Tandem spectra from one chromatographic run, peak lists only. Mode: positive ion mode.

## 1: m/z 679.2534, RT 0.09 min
365.137;100
337.106;72
366.137;37
338.116;19
367.150;10
541.369;8
486.747;7
233.074;6
588.974;6
658.699;6
534.336;6
516.898;5
547.974;5
577.850;5
622.000;5
500.928;4
366.212;4

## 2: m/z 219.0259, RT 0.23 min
219.023;100
150.011;37
195.014;32
177.005;28
130.997;21
190.054;19
200.042;18
191.038;17
208.039;15
198.016;15
170.034;13
177.058;12
162.009;11
161.022;11
217.108;11
186.029;11
193.029;11
148.023;10

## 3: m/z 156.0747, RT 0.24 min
156.074;100
110.067;59
126.023;13
147.028;9
135.029;8
128.018;6
149.007;6
130.999;6
111.016;5
146.023;4
120.022;3
132.995;3
129.028;3
112.028;2
98.009;2
152.024;2
119.015;2
105.015;2

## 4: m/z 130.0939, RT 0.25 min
130.093;100
112.083;69
84.039;10
113.085;5
84.074;4
120.024;3

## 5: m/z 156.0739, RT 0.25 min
156.074;100
110.067;55
149.009;7
120.020;5
111.072;4
111.018;3
130.998;3
138.023;3
93.016;3
114.028;3
135.031;2
126.020;2
97.021;2
115.035;2
119.038;2
127.037;2

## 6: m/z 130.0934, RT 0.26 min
130.094;100
112.083;89
84.039;33
113.087;7
84.076;6
117.016;3
118.036;3
86.058;3
111.042;3

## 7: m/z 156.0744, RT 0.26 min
156.074;100
110.067;37
120.025;7
126.024;6
95.056;6
149.009;5
112.024;4
128.017;3
135.028;3
130.999;2
147.033;2
111.016;2
97.024;2
111.074;2
150.031;2
83.059;2
110.038;2
143.014;2

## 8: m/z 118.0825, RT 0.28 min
118.083;100
100.035;12
113.033;11
100.019;9
101.017;7
115.035;6

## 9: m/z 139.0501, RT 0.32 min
139.048;100
121.035;31
95.053;4
118.985;3
100.008;3
113.031;2
103.033;2

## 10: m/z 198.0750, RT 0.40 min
198.076;100
112.036;13
87.039;10
137.057;8
193.003;8
116.066;6
156.955;5
171.013;5
153.063;5
161.017;5
174.964;5
183.035;4
176.968;4
128.948;4
174.996;4
147.007;4
183.071;4
98.067;3

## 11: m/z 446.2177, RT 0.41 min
132.099;100
86.092;23
149.058;11
133.099;5

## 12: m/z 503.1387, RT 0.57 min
503.135;100
341.087;20
144.098;10
275.039;9
224.058;8
325.964;8
288.963;7
424.041;7
465.024;7
444.997;7
173.074;7
275.196;7
357.042;7
326.090;6
326.958;6
346.935;6
259.014;6
328.112;6

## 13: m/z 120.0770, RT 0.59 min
120.078;100
96.995;15

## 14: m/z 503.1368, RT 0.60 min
503.135;100
341.084;14
364.983;11
149.064;11
337.112;8
340.069;7
274.065;7
382.982;7
432.447;7
221.042;6
364.004;6
154.047;6
338.112;6
265.138;6
340.092;6
142.936;6
248.042;6
158.050;5

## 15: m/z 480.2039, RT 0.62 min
166.083;100
120.078;37
337.101;18
121.080;12
382.048;11
227.023;8
313.027;7
348.101;7
149.057;7
85.024;7
233.078;7
207.070;6
283.031;6
386.012;6
97.022;5
249.133;5
300.976;5
338.111;5

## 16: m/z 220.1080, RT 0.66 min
176.115;100
132.098;23
177.119;18
154.930;9
218.076;9
153.047;8
157.040;8
93.058;7
105.033;7
173.113;7
127.004;7
172.941;7
149.093;7
95.079;6
99.076;6
153.000;6
180.005;6
175.107;6

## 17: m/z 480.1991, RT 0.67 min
166.085;100
337.104;31
120.083;19
345.075;9
418.933;9
217.974;8
176.997;7
149.055;7
145.054;7
167.092;6
305.049;6
338.111;6
371.110;6
303.874;6
249.040;6
121.068;5
362.914;5
297.115;5

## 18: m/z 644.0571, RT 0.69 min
348.009;100
432.043;80
149.053;63
139.033;57
337.131;54
506.170;54
419.881;52
332.955;50
520.439;46
459.986;44
451.877;43
541.792;39
553.951;39
387.059;37
393.067;37
456.894;37
316.127;35
556.148;35

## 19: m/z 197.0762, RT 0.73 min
197.076;100
82.022;11
120.084;10
180.109;8
158.003;7
158.959;7
105.029;7
116.065;7
194.046;7
119.042;6
167.060;6
176.009;6
165.059;6
169.986;6
98.978;6
156.962;6
181.083;6
160.990;5

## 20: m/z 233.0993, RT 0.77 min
197.008;100
169.046;61
186.086;61
216.094;59
218.077;50
214.105;48
214.140;48
105.026;45
114.059;45
186.921;45
216.017;45
201.067;41
141.031;39
226.965;39

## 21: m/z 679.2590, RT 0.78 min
337.102;100
365.136;89
338.108;24
366.131;22
486.864;11
365.203;11
285.105;9
335.189;9
453.440;9
478.894;9
517.772;9
386.996;8
577.057;7
165.101;7
369.062;7
589.239;7
365.060;7
365.182;7

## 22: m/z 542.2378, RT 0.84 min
337.105;100
338.109;19
228.118;11
229.117;3

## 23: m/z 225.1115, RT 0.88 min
225.114;100
181.039;18
174.082;10
182.949;10
215.023;9
198.125;8
178.036;8
179.004;8
169.080;7
201.000;7
155.035;7
123.075;7
178.060;6
139.069;6
160.035;6
204.092;6
116.017;6
181.147;6

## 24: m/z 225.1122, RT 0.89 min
225.110;100
178.037;18
204.055;10
172.948;8
98.982;8
163.944;7
145.043;6
208.951;6
182.966;6
212.085;5
204.098;5
81.064;4
89.958;4
188.128;4
189.023;4
148.992;4
205.040;4
160.973;4

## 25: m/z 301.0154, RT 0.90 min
221.059;100
186.088;26
223.054;21
222.062;17
185.081;11
269.212;6
229.098;5
202.105;5
142.017;4
170.113;4
253.148;4
183.013;4
241.077;4
268.258;4
95.056;4
225.107;3
180.021;3
253.016;3

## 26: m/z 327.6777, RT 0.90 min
225.113;100
327.676;16
264.990;16
212.762;11
221.061;11
139.006;10
226.114;10
232.076;9
299.001;9
308.076;9
228.120;8
205.039;8
246.111;8
262.068;8
309.116;8
177.032;8
262.106;8
170.116;7

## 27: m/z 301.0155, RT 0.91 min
221.057;100
223.054;16
186.092;15
301.016;11
222.061;9
185.079;9
187.095;7
157.083;6
219.044;4
142.939;4
285.115;3

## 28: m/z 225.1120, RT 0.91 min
225.110;100
205.070;13
133.080;11
169.085;11
83.043;11
183.090;10
174.043;9
158.116;8
170.117;7
179.016;7
223.051;7
205.037;6
119.082;6
165.103;6
141.954;6
178.086;6

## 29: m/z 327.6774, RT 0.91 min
225.114;100
188.128;10
228.121;10
216.105;9
226.114;9
310.103;8
208.100;7
206.146;6
249.104;6
235.137;6
245.034;5
190.134;5
222.086;5
327.675;5
142.066;5
224.051;4
287.001;4
235.050;4

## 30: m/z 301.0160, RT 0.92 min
221.058;100
186.088;18
223.054;17
301.012;13
222.064;10
185.080;6
204.030;6
169.068;3

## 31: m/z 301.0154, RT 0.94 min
221.058;100
186.087;22
223.056;14
222.058;12
301.015;7
185.081;7
225.113;6
204.029;4

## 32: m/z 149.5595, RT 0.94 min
105.027;100
132.101;27
147.054;25

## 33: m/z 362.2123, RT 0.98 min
228.119;100
157.082;35
163.075;19
229.117;10
240.031;5
154.932;4
149.057;4
294.123;4
137.061;4
293.995;3
325.101;3
343.017;3

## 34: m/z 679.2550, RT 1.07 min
337.106;100
365.137;97
366.140;31
338.105;15
469.031;11
471.095;7
543.440;7
416.816;6
483.959;6
245.064;6
292.980;6
502.915;6
243.092;5
444.792;5
450.812;5
289.937;5
462.872;5
363.030;5

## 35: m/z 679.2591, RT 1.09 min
365.137;100
337.107;21
366.142;14
338.103;9
423.005;4
449.014;4
565.899;4
597.474;4
361.251;4
551.074;4
553.917;3
510.985;3
390.970;3
453.283;3
519.032;3

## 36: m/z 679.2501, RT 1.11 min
365.135;100
337.107;46
366.138;14
367.147;9
338.107;8
129.040;5
288.857;5
494.546;4
526.009;4
521.975;4
517.105;4
552.502;4
593.909;4
518.965;4
591.057;4
414.767;4
440.461;4
547.000;4

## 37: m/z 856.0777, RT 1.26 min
235.056;100
644.019;26
233.077;25
479.804;11
645.013;11
656.893;11
83.045;10
234.073;10
239.113;10
394.104;9
408.946;8
808.662;8
732.065;7
496.905;7
530.044;7
737.927;7
584.926;6
602.904;6

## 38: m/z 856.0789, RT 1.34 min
235.058;100
233.080;46
644.004;33
496.917;16
586.912;12
622.028;11
232.057;9
554.395;9
724.069;9
185.112;9
236.062;9
436.523;9
414.444;8
493.900;8
645.055;8
241.127;8
193.044;7
238.071;7

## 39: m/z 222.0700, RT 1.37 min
222.069;100
186.089;61
197.996;33
180.946;31
105.030;29
185.079;24
202.074;24
166.084;23
196.976;23
169.014;22
204.054;20
217.914;18
187.114;17

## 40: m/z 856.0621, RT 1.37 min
235.058;100
233.077;41
644.017;35
645.019;16
234.077;14
685.047;12
153.057;11
236.055;10
205.101;10
655.313;10
490.954;9
512.990;9
213.078;9
398.980;8
636.836;8
286.092;8
561.169;8
350.173;7

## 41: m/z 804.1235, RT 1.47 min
183.097;100
184.099;32
644.011;16
644.992;11
622.034;9
607.911;7
591.837;7
269.166;7
636.836;6
495.542;6
573.698;6
645.474;6
568.055;5
574.972;5
379.467;5
675.922;5
765.474;5
484.055;5

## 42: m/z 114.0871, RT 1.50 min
114.087;100
90.942;16
101.011;10
108.960;7

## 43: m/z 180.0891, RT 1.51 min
180.091;100
171.084;86
153.074;10
107.080;8
164.071;7
157.068;7
113.027;7
86.054;6
166.025;6
123.077;5
162.075;5
163.144;5
161.055;4

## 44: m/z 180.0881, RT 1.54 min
171.084;100
180.088;65
143.103;9
173.048;9
152.056;8
111.052;7
162.061;6
163.117;6
162.960;5
125.090;5
175.978;5

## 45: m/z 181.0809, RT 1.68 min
181.082;100
159.967;55
141.957;21
165.085;12
177.984;12
90.944;9
122.057;8
139.012;8
139.959;8
125.092;7
123.044;6
171.086;6
151.035;6
157.013;5
157.971;5
168.057;5

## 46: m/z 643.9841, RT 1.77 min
164.083;100
537.869;100
483.028;89
475.777;82
591.496;82
449.941;79
422.488;75
544.711;71
439.057;68
521.986;68
565.556;68
457.088;64
465.113;64
602.082;64
493.923;61
379.870;57
481.508;57
482.977;57

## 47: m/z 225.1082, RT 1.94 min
225.110;100
134.091;10
192.050;9
165.057;8
110.071;6
127.071;6
209.097;6
217.024;6
185.980;5
95.041;5
202.036;5
207.059;5
209.013;4

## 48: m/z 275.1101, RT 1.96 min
275.110;100
213.916;11
226.100;9
178.105;9
157.065;7
156.102;7
178.940;6
176.059;6
272.026;6
231.935;6
268.938;6
180.931;5
217.107;5
257.033;5
239.044;4

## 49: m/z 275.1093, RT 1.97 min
275.106;100
195.057;12
182.044;10
246.062;9
222.069;8
169.122;7
190.122;7
217.118;7
107.044;7
155.031;7
225.108;7
259.107;7
115.033;6
181.006;6
219.100;6
239.129;6
273.127;5

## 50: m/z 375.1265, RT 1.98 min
375.127;100
149.054;36
153.093;10
295.987;10
313.127;8
373.153;8
373.214;8
225.036;8
329.088;7
249.038;7
138.060;6
357.179;6
123.011;6
227.050;6
269.140;6
331.883;6
135.124;6
150.059;6

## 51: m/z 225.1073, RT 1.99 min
225.107;100
193.061;9
182.952;8
214.026;8
181.046;6
207.027;6
139.036;5
202.959;5
162.054;4
181.134;4

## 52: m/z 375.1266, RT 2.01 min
375.125;100
149.058;18
221.082;11
313.127;8
314.071;6
299.119;6
296.094;6
283.067;5
211.141;4
234.104;4
259.059;4
329.107;4
225.045;4
263.972;4
325.048;4
140.075;4
89.056;3
349.161;3

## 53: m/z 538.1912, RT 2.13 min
337.106;100
303.087;56
338.110;23
304.090;15
435.129;11
225.110;7
223.093;3
538.196;3

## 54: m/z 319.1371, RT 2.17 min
319.134;100
303.141;21
317.152;11
161.065;11
289.052;10
267.050;10
205.120;9
274.146;9
222.063;8
304.159;8
131.002;8
229.032;8
301.960;8
177.065;7
229.100;7
244.139;7
257.112;7
303.172;7

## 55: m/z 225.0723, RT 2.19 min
225.073;100
207.096;10
143.021;9
182.981;8
169.033;8
223.096;8
203.025;7
207.065;6
208.103;6
99.043;6
209.078;6
138.051;6
165.107;6
177.951;6
109.095;5
179.032;5
123.067;5
149.110;4

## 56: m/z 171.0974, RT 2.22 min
171.098;100
142.055;19
96.038;9
140.112;7
119.014;7
169.043;7
88.947;6
150.010;6
143.055;6
84.948;5
107.079;5
141.054;5
79.049;4

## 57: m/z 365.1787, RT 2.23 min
365.179;100
347.167;43
185.077;9
167.066;9
348.170;8
324.207;7
268.067;4
153.050;3
181.035;3
301.066;3
277.079;3
133.085;3
168.101;3
300.118;3
314.659;3
354.062;3
274.088;3
314.124;3

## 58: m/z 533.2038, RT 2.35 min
167.069;100
385.166;64
217.084;57
383.153;55
247.098;43
337.097;31
401.154;28
231.100;28
384.153;27
386.171;21
351.125;17
251.136;17
232.101;15
215.073;13
227.089;13
323.146;13
305.151;13
229.087;12

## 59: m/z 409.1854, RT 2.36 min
409.189;100
319.116;13
365.122;12
391.185;11
407.181;10
281.076;9
295.114;8
277.114;7
115.083;6
349.142;5
238.081;5
390.123;5
197.112;5
266.180;5
273.075;5
315.106;4
389.203;4
192.095;4

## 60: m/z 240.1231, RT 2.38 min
240.123;100
126.052;20
203.105;3
160.039;3
227.090;2
208.109;2
157.019;2
158.104;2
222.816;2
165.085;2
177.016;2
217.028;2
221.108;2
109.062;2
165.018;2
225.161;2
228.059;2
99.036;2

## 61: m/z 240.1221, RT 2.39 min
240.122;100
105.036;9
155.094;8
137.054;7
198.141;7
126.055;6
127.053;5
167.053;5
170.050;5
203.106;5
125.048;5
223.120;5
174.972;5
211.123;5
158.106;5
159.081;5
123.040;5
148.127;5

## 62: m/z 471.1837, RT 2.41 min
471.184;100
283.153;39
359.109;6
210.084;6
281.133;6
181.049;6
193.048;5
441.136;5
209.080;4
469.135;4
149.009;4
264.111;4
315.133;4
366.130;4
468.233;4
276.088;4
355.112;4
245.086;4

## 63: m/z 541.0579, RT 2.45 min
271.031;100
283.150;31
156.010;29
479.239;14
272.031;13
281.135;11
337.112;10
284.152;8
181.049;8
273.030;7
271.114;5
227.104;5
279.116;4
225.109;4
269.129;4
539.280;4
272.060;4
314.089;4

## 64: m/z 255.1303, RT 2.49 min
195.098;100
196.104;25
184.071;10
196.184;10
120.058;10
120.077;9
183.100;8
221.119;8
131.976;8
249.049;8
136.059;8
208.066;8
208.134;8
219.109;8
85.024;7
155.074;7
146.097;7
240.203;7

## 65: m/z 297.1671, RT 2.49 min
297.167;100
273.041;8
247.056;8
154.049;7
295.110;7
136.076;6
224.089;6
262.141;6
228.879;6
277.146;6
137.023;6
147.078;6
250.136;6
161.075;5
174.084;5
240.074;5
266.100;5
295.156;5

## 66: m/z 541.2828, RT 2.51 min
541.283;100
539.185;54
337.109;46
249.110;42
283.152;35
151.037;34
497.227;27
281.136;17
225.111;15
314.098;12
523.279;12
297.135;10
313.089;10
181.050;10
295.114;10
182.061;10
267.122;10
297.164;9

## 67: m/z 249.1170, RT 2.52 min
249.115;100
227.105;13
213.108;10
131.083;5
175.061;5
189.032;5
232.119;4
231.137;4
175.100;3
191.065;3
228.100;3
202.093;3
161.064;3
147.081;3
164.059;3
187.021;3
227.939;3
239.142;3

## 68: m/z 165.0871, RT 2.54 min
165.087;100
125.985;10
161.009;9
147.058;8
149.007;7
84.958;6
97.987;6
137.093;6

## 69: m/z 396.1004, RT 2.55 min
112.084;100
396.095;12
249.061;7
394.196;6
333.095;5
211.093;4
223.097;4
302.141;4
137.091;4
206.073;4
225.111;4
284.996;4
320.089;4
336.144;4
191.067;4
295.086;3
332.182;3
377.037;3

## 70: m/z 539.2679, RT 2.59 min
539.266;100
337.106;30
409.093;20
257.042;10
387.147;10
283.153;9
481.261;7
219.101;6
410.097;5
181.048;5
376.150;5
295.155;5
537.168;5
267.157;4
298.139;4
337.149;4
171.117;4
249.104;4

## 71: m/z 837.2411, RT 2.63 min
285.020;100
287.017;34
156.009;15
286.022;14
249.113;7
288.022;5
267.120;5

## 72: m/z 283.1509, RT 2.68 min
283.149;100
156.009;47
123.037;41
281.133;24
265.139;18
87.071;14
247.137;12
225.113;12
151.145;11
197.054;11
243.031;11
141.045;10
265.107;10
193.063;10
150.061;9
210.081;9
233.081;9
248.136;9

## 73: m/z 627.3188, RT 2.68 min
627.321;100
624.035;54
367.170;17
365.133;10
365.192;10
367.213;10
308.154;9
314.172;8
283.153;7
149.093;7
311.148;6
341.201;6
366.139;6
382.205;6
372.150;5
151.036;5
356.712;5
369.232;5

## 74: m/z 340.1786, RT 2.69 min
340.178;100
338.111;19
338.175;5
163.077;5
240.082;4
338.208;3
315.103;3
125.094;3
267.154;3
324.219;2
177.088;2
123.075;2
283.106;2
325.099;2
310.174;2
164.074;2
166.091;2
252.090;2

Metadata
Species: Homo sapiens
Acquired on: maXis
Sample: material: skin; clinical group: healthy
Title: DrugMetabolism
Keywords: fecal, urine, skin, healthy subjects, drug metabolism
